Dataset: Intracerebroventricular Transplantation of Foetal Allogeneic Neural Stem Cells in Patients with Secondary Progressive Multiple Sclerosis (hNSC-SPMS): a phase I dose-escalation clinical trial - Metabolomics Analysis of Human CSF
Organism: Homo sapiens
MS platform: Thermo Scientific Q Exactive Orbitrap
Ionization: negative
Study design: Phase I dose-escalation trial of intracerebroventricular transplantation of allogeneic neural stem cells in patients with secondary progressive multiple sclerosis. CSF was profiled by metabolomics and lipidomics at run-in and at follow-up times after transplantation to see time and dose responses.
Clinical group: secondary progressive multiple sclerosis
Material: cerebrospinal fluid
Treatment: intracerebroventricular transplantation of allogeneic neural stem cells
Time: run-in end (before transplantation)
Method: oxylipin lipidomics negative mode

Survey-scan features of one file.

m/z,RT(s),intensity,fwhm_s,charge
635.0370,307,2.1e5,3,1
645.0659,307,1.9e5,3,1
647.1093,307,1.5e5,3,-
667.0479,307,1.4e5,3,1
659.0271,307,1.3e5,4,1
699.0764,307,1.3e5,4,-
649.1071,307,1.3e5,3,1
240.0634,307,1.2e5,4,-
701.4272,307,1.0e5,2,1
648.1097,307,1.0e5,2,-
701.0747,307,6.3e4,4,-
725.3227,307,5.6e4,2,1
316.0568,307,5.1e4,2,-
701.1651,307,4.7e4,2,-
490.9977,307,4.3e4,3,-
525.0419,307,4.1e4,2,-
317.0543,307,4.0e4,3,-
222.6833,307,3.9e4,2,-
702.1654,307,3.5e4,2,-
576.9983,307,3.1e4,2,-
238.6767,307,2.8e4,3,-
639.1273,307,2.8e4,4,-
638.1252,307,2.7e4,3,-
164.8204,307,2.7e4,3,-
612.1331,307,2.7e4,3,-
689.0914,307,2.5e4,2,-
275.9710,307,2.4e4,2,-
623.1257,308,7.1e4,4,1
611.1332,308,3.9e4,3,-
698.2864,308,3.6e4,2,-
300.0432,308,3.3e4,4,-
653.3015,308,2.1e4,2,-
370.1415,308,2.2e4,3,-
168.1020,308,2.0e4,22,-
415.1467,309,2.9e4,3,-
583.2563,309,2.1e5,3,1
369.1408,309,8.8e4,3,-
333.1380,309,8.0e4,2,-
257.2121,309,2.3e4,4,-
581.2407,309,2.2e4,2,-
